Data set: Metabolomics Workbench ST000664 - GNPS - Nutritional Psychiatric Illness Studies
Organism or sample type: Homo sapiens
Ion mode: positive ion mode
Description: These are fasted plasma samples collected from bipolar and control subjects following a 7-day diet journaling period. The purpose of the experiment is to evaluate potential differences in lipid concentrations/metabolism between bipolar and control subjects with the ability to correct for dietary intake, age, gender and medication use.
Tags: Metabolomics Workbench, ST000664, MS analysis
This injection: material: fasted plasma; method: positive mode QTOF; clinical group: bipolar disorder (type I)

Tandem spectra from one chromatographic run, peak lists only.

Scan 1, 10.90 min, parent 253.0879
Mass,int
59.064,402
88.937,31
114.953,27
116.969,704
134.980,54
152.991,23
195.037,1000

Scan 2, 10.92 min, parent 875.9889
Mass,int
263.237,30
265.252,24
575.505,523
576.507,1000
577.518,794
578.522,879
579.525,23
587.533,23
601.519,438
602.522,986
602.623,68
603.535,238
604.537,131
840.758,30
858.762,172
858.852,35

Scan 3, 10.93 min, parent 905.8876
Mass,int
265.253,20
575.504,21
576.504,39
577.519,37
578.522,64
603.534,486
604.538,830
605.550,615
606.553,1000
607.566,90
608.569,184
631.565,49
632.569,118
888.808,70
902.924,28

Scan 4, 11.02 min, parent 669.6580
Mass,int
147.117,24
161.133,27
369.352,699
370.356,1000

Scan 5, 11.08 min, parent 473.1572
Mass,int
116.968,128
134.980,32
195.036,698
237.084,1000
279.095,86
473.160,183

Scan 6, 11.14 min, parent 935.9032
Mass,int
576.515,48
577.514,110
578.520,97
603.525,30
604.542,117
605.550,600
606.552,1000
607.557,43
608.554,36
632.574,53
633.576,398
634.583,883
635.585,613
636.595,895
637.606,149
638.599,116
660.603,55
661.604,165
662.603,183
663.621,29
911.793,78
932.875,41

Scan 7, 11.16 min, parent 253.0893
Mass,int
59.064,421
88.938,27
114.954,26
116.969,699
134.979,67
152.990,27
195.037,1000
253.089,110

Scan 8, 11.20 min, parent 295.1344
Mass,int
116.968,532
134.979,59
152.990,26
195.036,925
237.084,1000
295.136,45

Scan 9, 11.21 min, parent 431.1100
Mass,int
116.968,158
134.979,31
195.036,692
237.083,1000
431.108,81

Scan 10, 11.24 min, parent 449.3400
Mass,int
59.063,1000
59.086,43
116.968,76
149.019,34
195.035,289
196.040,78
197.043,118
217.009,83
255.084,45
388.952,111
391.074,28
431.098,87

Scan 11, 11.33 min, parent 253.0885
Mass,int
59.063,401
88.937,21
116.968,634
134.980,55
152.989,25
195.036,1000
253.089,130

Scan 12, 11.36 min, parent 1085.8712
Mass,int
116.968,49
195.035,831
253.087,23
522.524,18
784.764,38
786.768,288
804.795,27
812.765,18
812.805,18
913.809,44
991.877,25
991.904,25
1050.759,21
1069.021,430
1085.858,1000

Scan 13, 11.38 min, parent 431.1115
Mass,int
116.968,132
134.979,39
152.989,23
195.036,680
237.083,1000
431.116,90

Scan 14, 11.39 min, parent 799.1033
Mass,int
217.018,596
393.037,33
411.047,1000
587.058,46
605.075,358
799.104,230

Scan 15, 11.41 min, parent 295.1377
Mass,int
116.968,543
134.978,66
152.989,22
195.037,985
237.084,1000
295.138,37

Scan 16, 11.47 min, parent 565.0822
Mass,int
116.969,26
195.036,244
311.000,42
329.009,123
353.045,30
371.053,1000
565.082,111

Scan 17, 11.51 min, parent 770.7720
Mass,int
97.103,20
111.115,22
153.163,18
184.071,32
277.219,24
279.232,25
305.245,17
447.491,76
471.509,25
473.432,22
473.510,86
475.526,169
490.537,32
492.547,27
529.496,30
543.505,21
641.614,18
753.748,842
770.775,1000

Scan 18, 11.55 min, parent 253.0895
Mass,int
59.063,447
88.938,26
114.953,27
116.969,726
134.979,65
152.990,24
195.036,1000
253.089,114

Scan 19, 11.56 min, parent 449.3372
Mass,int
59.063,1000
116.969,60
149.022,29
195.034,153
196.037,57
197.041,27
217.018,63
232.987,58
253.086,23
254.096,30
254.992,38
255.001,38
255.094,76
255.155,23
283.159,32
285.184,32
294.967,33
329.210,26
391.077,47
449.339,895

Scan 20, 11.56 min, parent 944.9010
Mass,int
369.350,23
575.503,74
577.518,17
601.519,123
603.533,29
643.604,32
645.616,731
647.631,695
671.630,433
673.650,113
927.873,169
944.895,1000

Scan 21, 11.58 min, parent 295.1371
Mass,int
116.968,546
134.979,58
152.990,21
195.037,972
237.084,1000
295.138,35

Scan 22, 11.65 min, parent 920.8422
Mass,int
367.332,33
369.352,130
621.546,32
621.612,22
623.572,1000
647.572,143
649.611,22
835.665,23
903.794,21
920.843,854

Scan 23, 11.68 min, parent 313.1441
Mass,int
59.065,59
62.984,31
91.055,865
105.029,73
119.088,21
149.024,1000
187.034,33
197.122,24
205.088,263
217.020,47
221.130,32
226.984,24
226.997,28
239.074,25
269.036,83
295.082,58
296.197,95
313.143,256

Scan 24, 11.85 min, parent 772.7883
Mass,int
97.101,32
111.118,30
125.132,29
139.148,28
167.182,21
184.074,35
279.233,45
298.278,39
475.523,482
492.554,69
503.478,24
517.499,21
531.513,26
571.616,48
585.633,23
643.643,59
755.761,954
772.790,1000

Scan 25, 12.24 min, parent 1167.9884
Mass,int
429.371,1000
445.369,286
503.422,35
1168.003,712

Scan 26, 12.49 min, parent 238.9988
Mass,int
59.052,74
77.040,44
80.948,45
88.937,39
92.935,24
105.035,252
114.954,31
116.968,487
117.972,176
118.977,44
134.978,50
152.890,44
160.990,36
163.076,386
180.975,47
195.037,40
196.038,135
197.042,384
221.159,37
221.201,23
222.132,25
239.000,1000

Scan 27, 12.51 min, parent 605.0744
Mass,int
217.017,1000
411.046,853
605.071,111

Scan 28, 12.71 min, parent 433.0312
Mass,int
116.970,66
149.024,37
186.997,49
195.037,133
196.039,67
197.042,58
217.018,146
237.083,76
238.085,59
238.239,25
239.000,1000
239.092,141
262.985,44
268.936,26
269.000,24
314.985,76
347.954,39
372.944,80
416.256,41
433.031,428

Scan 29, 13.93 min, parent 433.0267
Mass,int
116.969,52
134.984,23
195.035,165
196.039,54
197.041,75
217.018,126
237.084,79
238.088,71
239.000,1000
239.087,147
262.977,40
263.057,43
268.999,31
303.019,29
314.987,105
345.057,40
372.866,25
372.945,98
373.013,24
375.000,40
414.966,25
433.027,339

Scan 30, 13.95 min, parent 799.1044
Mass,int
217.018,496
393.036,28
411.046,1000
587.061,45
605.074,283
799.104,157

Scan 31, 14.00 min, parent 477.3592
Mass,int
59.063,1000
195.036,384
217.019,240
223.021,56
241.101,74
263.022,88
269.034,111
314.987,126
345.098,76
347.998,164
356.948,115
356.989,64
372.934,65
372.953,79
373.009,52
416.970,83
416.979,55
416.994,104
417.056,526
417.164,55
442.325,71
460.284,131

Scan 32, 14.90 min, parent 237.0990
Mass,int
88.938,61
114.952,46
116.968,1000
134.979,84
152.989,28
195.036,734

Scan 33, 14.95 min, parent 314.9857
Mass,int
59.063,56
62.986,21
98.975,49
116.967,82
120.980,22
125.938,20
149.060,65
159.032,22
176.953,24
194.962,44
227.020,34
232.937,20
232.990,139
254.920,28
254.977,103
254.999,164
256.264,21
256.967,157
256.994,29
284.957,45
296.990,31
314.988,1000

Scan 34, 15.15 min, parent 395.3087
Mass,int
59.063,274
98.940,54
116.971,52
140.986,93
148.888,87
195.036,80
201.043,1000
219.057,94
226.984,52
232.985,270
250.997,65
269.035,149
290.943,64
293.010,93
313.032,56
313.221,51
334.995,99
335.048,293
336.058,61
350.974,82
376.928,53
395.305,727

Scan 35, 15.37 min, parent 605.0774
Mass,int
217.018,1000
411.047,838
605.070,105

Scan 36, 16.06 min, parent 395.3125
Mass,int
59.063,315
98.941,50
116.968,39
140.986,66
148.887,79
195.035,156
201.044,1000
219.056,125
226.987,38
232.983,379
233.990,74
250.991,80
265.991,103
269.041,74
293.002,135
334.909,46
335.051,402
336.049,43
353.067,54
376.950,42
378.328,42
395.311,858

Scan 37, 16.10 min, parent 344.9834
Mass,int
59.062,160
98.975,27
104.993,268
180.978,47
181.012,171
195.032,30
198.915,38
199.028,23
220.975,40
225.016,32
225.954,36
240.956,29
241.073,59
262.981,1000
263.024,61
285.017,23
285.071,32
285.943,23
287.015,23
300.955,33
328.085,440
344.984,935

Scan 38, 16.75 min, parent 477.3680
Mass,int
59.063,525
195.038,180
217.017,66
223.031,30
232.985,45
237.078,53
241.106,31
283.223,37
314.977,26
314.996,26
356.933,98
356.962,28
372.934,48
372.991,38
398.959,30
416.943,40
416.981,207
417.056,217
417.154,116
442.331,114
460.282,149
477.369,1000

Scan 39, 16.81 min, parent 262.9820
Mass,int
82.999,65
98.976,71
101.009,111
101.950,195
104.992,569
116.968,29
119.018,27
142.977,86
143.019,77
143.034,49
143.055,147
159.033,27
161.066,37
162.009,137
180.980,73
195.036,37
203.035,58
203.077,95
203.113,70
205.061,25
220.971,33
262.982,1000

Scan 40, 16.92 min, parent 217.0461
Mass,int
54.988,47
97.992,41
98.976,1000
155.070,35
157.020,56
158.012,933
173.081,41
176.023,53

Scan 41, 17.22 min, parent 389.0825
Mass,int
116.968,301
134.979,40
152.989,24
195.036,1000
371.055,192

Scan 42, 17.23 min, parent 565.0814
Mass,int
116.970,39
195.036,272
268.955,32
295.003,26
310.998,64
329.006,141
353.044,44
371.054,1000
565.080,94

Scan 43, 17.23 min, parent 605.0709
Mass,int
217.018,1000
411.046,823
587.052,29

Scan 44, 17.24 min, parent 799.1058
Mass,int
217.018,637
393.027,25
411.047,1000
587.059,114
605.074,327
799.101,195

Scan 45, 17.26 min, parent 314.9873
Mass,int
59.063,50
98.976,96
116.967,82
149.057,98
154.935,50
194.962,81
195.000,103
195.972,78
212.203,52
212.970,52
232.989,119
236.974,62
242.191,73
254.964,68
254.975,71
255.001,200
256.969,337
274.972,74
284.958,57
298.248,58
298.279,50
314.990,1000

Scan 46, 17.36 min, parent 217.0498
Mass,int
54.988,50
71.952,35
97.991,46
98.976,1000
116.987,32
155.072,33
157.023,49
158.012,824
173.081,35
175.986,30
176.024,58

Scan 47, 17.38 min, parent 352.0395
Mass,int
59.063,32
146.872,182
148.889,269
190.937,22
232.919,33
232.983,1000
237.088,21
250.993,231
291.960,26
292.025,67
293.004,708
293.034,22
311.016,131
317.244,24
335.282,27
352.041,139

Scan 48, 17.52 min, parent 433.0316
Mass,int
116.968,41
195.035,147
196.041,64
197.039,58
217.017,104
232.977,40
237.082,60
238.086,92
239.001,1000
239.090,165
262.985,42
263.054,67
268.993,39
314.987,153
345.061,81
347.959,41
372.891,36
372.947,78
372.999,36
414.871,40
414.946,31
433.028,435

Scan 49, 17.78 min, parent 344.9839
Mass,int
59.063,26
104.993,251
180.978,56
181.015,102
199.027,29
225.008,24
241.069,23
262.981,1000
263.016,48
328.083,104
344.986,787

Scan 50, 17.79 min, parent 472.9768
Mass,int
116.968,115
195.037,521
214.955,118
232.984,84
237.084,378
279.099,198
304.867,137
306.871,67
324.877,69
352.929,88
352.948,80
368.867,49
386.955,42
390.968,938
392.890,67
394.870,67
408.979,154
410.913,43
412.891,289
412.962,353
454.902,90
472.975,1000

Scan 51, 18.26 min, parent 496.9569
Mass,int
216.948,67
256.967,420
272.912,65
274.978,94
290.915,84
332.928,465
332.945,75
338.968,474
372.944,55
374.944,101
374.998,74
375.935,55
376.920,157
376.942,58
377.001,124
377.049,96
392.914,84
414.953,208
414.970,58
418.974,58
436.938,142
496.953,1000

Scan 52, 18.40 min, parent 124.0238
Mass,int
64.927,22
80.052,41
82.999,1000
101.009,348
111.006,144
124.026,421
